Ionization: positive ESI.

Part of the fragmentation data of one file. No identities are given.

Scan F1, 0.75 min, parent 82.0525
80.049	100%

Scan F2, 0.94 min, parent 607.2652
269.048	2%
287.059	2%
315.054	1%
337.062	1%
359.044	100%

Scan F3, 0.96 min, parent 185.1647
99.044	2%
116.107	6%
117.055	16%
176.128	100%

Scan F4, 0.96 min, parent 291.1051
137.024	100%
155.031	2%
182.058	10%
210.052	18%
269.065	57%
269.125	5%

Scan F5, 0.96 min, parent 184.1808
176.066	100%

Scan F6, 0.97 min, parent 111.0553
75.826	4%
88.039	100%
88.785	4%
95.483	3%
97.161	9%
105.484	3%
106.050	37%

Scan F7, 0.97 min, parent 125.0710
75.076	100%
92.063	2%
93.045	2%
94.910	2%
104.066	3%
110.148	2%
121.039	4%
121.047	2%
121.069	18%
121.081	88%
121.087	24%
122.084	5%

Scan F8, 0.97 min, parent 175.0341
103.054	2%
107.049	1%
120.081	100%
131.049	4%
149.060	2%
166.086	5%

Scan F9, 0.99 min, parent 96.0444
78.865	10%
81.425	9%
90.055	100%

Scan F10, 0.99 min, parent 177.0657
111.092	100%
112.076	3%
170.129	20%

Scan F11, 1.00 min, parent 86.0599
85.040	1%
85.084	100%

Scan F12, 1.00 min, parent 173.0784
148.087	2%
164.930	100%
165.114	2%

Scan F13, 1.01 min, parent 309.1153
85.028	100%
86.032	34%
97.101	4%
98.104	3%
123.053	2%
125.096	1%
126.099	2%
144.102	1%
145.105	2%
151.048	1%
152.031	2%
227.128	2%
228.131	8%
270.073	2%
287.100	4%
287.204	14%

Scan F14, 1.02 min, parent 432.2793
98.134	1%
177.061	6%
220.067	100%
242.049	1%
249.878	1%
260.060	3%
304.183	2%
329.342	1%
360.062	1%
360.244	9%

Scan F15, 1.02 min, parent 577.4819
104.992	55%
186.995	100%
268.998	17%
422.282	1%

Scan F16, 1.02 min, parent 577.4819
104.992	81%
105.996	18%
120.003	1%
186.995	100%
187.999	68%
268.998	11%
270.001	17%

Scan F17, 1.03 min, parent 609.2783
136.940	11%
165.967	100%
234.917	4%
263.943	8%

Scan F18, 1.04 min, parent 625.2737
199.991	3%
337.036	1%
359.043	16%
380.804	2%
381.025	100%

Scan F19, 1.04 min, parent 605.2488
86.096	4%
104.107	57%
184.073	100%
258.110	2%
271.227	3%
409.691	1%
436.282	11%
454.293	20%

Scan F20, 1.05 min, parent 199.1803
100.076	2%
114.091	3%
170.117	4%
188.128	100%

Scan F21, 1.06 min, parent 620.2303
120.003	2%
150.014	100%
186.995	1%
232.016	13%
253.998	1%
272.009	2%
314.019	7%

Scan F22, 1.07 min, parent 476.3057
128.953	1%
178.008	1%
198.085	2%
199.990	100%
220.067	10%
231.211	1%
327.038	1%
375.213	1%

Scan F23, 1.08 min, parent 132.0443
84.044	2%
84.081	100%
130.065	2%
130.086	34%

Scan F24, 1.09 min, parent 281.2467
123.092	9%
136.096	2%
154.141	2%
184.108	11%
193.144	3%
194.128	3%
211.155	16%
238.118	4%
255.144	100%

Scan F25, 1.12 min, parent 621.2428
148.076	1%
269.128	4%
271.107	3%
285.123	1%
287.138	1%
297.123	24%
337.273	7%
387.157	4%
390.180	3%
418.174	2%
432.191	4%
450.202	79%
460.186	100%
478.196	69%

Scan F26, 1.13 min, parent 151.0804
91.054	5%
117.057	2%
118.065	100%
146.060	30%

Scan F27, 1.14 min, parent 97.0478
91.029	5%
91.054	100%

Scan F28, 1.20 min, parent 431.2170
191.040	100%
359.091	4%
359.240	4%

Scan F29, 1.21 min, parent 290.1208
267.014	6%
267.110	100%

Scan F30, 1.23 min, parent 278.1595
108.011	7%
126.022	100%

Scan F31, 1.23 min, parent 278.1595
77.944	4%
96.964	3%
128.954	4%
154.026	7%
192.063	4%
197.219	3%
251.040	100%
251.099	4%
251.136	85%
271.726	3%

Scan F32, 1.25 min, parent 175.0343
124.087	3%
148.112	3%
149.046	1%
166.072	100%
166.097	3%
167.056	5%

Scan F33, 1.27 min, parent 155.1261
84.081	100%
130.086	41%
147.113	5%

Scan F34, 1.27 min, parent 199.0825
104.004	1%
104.992	100%
105.995	95%
107.014	1%

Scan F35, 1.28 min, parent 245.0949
142.086	2%
229.103	27%
229.154	100%

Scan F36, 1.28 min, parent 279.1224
87.044	1%
89.060	3%
103.039	6%
117.988	8%
131.070	2%
133.086	3%
236.029	100%
253.056	19%

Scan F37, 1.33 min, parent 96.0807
91.029	2%
91.054	100%

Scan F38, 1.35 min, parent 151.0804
82.065	15%
100.076	100%
128.071	3%
146.081	69%

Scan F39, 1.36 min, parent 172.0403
85.028	2%
86.032	3%
102.091	2%
103.039	11%
103.095	4%
104.042	13%
163.116	100%

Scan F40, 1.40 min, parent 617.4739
89.046	7%
108.854	6%
120.162	7%
123.107	8%
138.052	16%
143.060	7%
174.026	7%
194.104	7%
195.110	32%
213.085	53%
239.100	9%
259.753	7%
309.068	9%
375.008	70%
448.220	8%
473.149	27%
473.184	100%

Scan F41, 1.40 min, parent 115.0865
86.071	100%
104.082	5%

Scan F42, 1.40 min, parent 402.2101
101.023	5%
180.134	1%
213.802	1%
215.118	99%
245.864	1%
247.143	2%
255.111	3%
256.096	2%
269.128	2%
273.123	17%
274.107	4%
287.139	1%
297.123	2%
301.154	7%
315.133	100%
329.149	17%
347.159	85%
355.240	1%

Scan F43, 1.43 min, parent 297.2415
100.076	2%
116.107	2%
121.065	17%
147.081	5%
159.081	2%
162.076	1%
164.071	4%
173.096	2%
202.108	4%
215.143	31%
220.118	6%
260.201	100%
278.139	3%
278.159	2%
278.211	55%

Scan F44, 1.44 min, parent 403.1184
187.001	1%
189.017	3%
199.038	1%
199.049	7%
205.012	1%
207.975	3%
215.032	6%
217.047	1%
219.027	5%
233.006	5%
233.043	51%
243.038	3%
246.014	1%
256.058	3%
259.022	12%
261.037	45%
277.032	1%
302.064	3%
305.027	75%
346.053	5%
349.017	100%
349.171	1%

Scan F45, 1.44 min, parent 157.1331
104.992	9%
108.044	7%
109.918	6%
149.019	100%
149.071	25%
149.082	7%
149.107	8%

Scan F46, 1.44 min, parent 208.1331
84.041	6%
99.030	5%
105.935	6%
138.053	6%
138.072	26%
139.056	43%
139.123	8%
149.066	7%
163.067	7%
177.934	6%
180.087	19%
180.094	100%
181.078	22%
186.859	6%
198.105	30%
198.113	12%

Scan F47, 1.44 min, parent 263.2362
181.058	1%
211.069	1%
239.064	100%

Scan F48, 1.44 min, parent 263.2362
94.065	5%
110.084	17%
152.079	10%
177.102	1%
197.089	7%
198.085	2%
223.069	69%
223.108	10%
240.095	100%
240.134	53%

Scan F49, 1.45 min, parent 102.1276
84.081	100%
86.084	3%

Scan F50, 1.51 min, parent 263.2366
89.060	1%
136.076	20%
177.091	14%
179.070	100%
193.086	88%
195.102	22%
197.081	65%
203.070	1%
211.096	1%
221.081	72%
239.065	1%
239.091	70%

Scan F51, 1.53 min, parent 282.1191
140.068	100%
257.147	12%

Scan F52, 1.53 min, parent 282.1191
86.096	2%
104.107	100%
125.000	3%
184.073	5%
240.067	9%
258.078	20%
258.110	30%
258.279	3%

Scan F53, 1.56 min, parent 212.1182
142.993	56%
202.067	59%
202.144	19%
202.180	100%

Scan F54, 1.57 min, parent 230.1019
117.987	1%
196.078	7%
214.056	100%
214.088	14%
214.143	2%

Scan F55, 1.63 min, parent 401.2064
112.099	100%
114.971	4%
116.951	6%
143.974	4%
157.006	6%
158.014	6%
171.993	6%
172.029	12%
174.008	6%
183.993	4%
186.009	4%
186.045	18%
200.972	7%
202.004	5%
212.024	10%
217.027	32%
229.998	5%
230.035	11%
243.006	7%
258.029	10%
261.017	8%
302.019	5%

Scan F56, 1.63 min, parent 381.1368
275.109	6%
333.115	100%

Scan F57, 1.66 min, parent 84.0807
82.065	4%
84.081	100%

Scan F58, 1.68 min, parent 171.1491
85.028	2%
86.032	3%
102.091	2%
103.039	11%
103.095	4%
104.042	13%
163.116	100%

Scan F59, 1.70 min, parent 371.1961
95.907	4%
96.924	4%
153.115	5%
164.930	26%
228.907	4%
246.879	18%
264.889	8%
284.890	5%
294.956	4%
304.833	16%
304.863	100%
322.874	55%
322.951	30%
322.967	4%
323.021	4%

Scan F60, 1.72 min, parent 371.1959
138.938	2%
151.951	3%
165.966	25%
195.977	100%

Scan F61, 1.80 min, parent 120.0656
117.074	100%
118.086	2%

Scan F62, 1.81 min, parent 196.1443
114.111	2%
137.071	3%
141.139	38%
149.070	3%
167.081	9%
184.980	100%
185.092	8%
185.128	2%
185.165	5%

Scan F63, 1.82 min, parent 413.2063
104.992	2%
186.995	1%
277.027	4%
279.055	2%
279.079	7%
291.042	3%
297.090	1%
305.058	8%
323.069	10%
351.063	100%
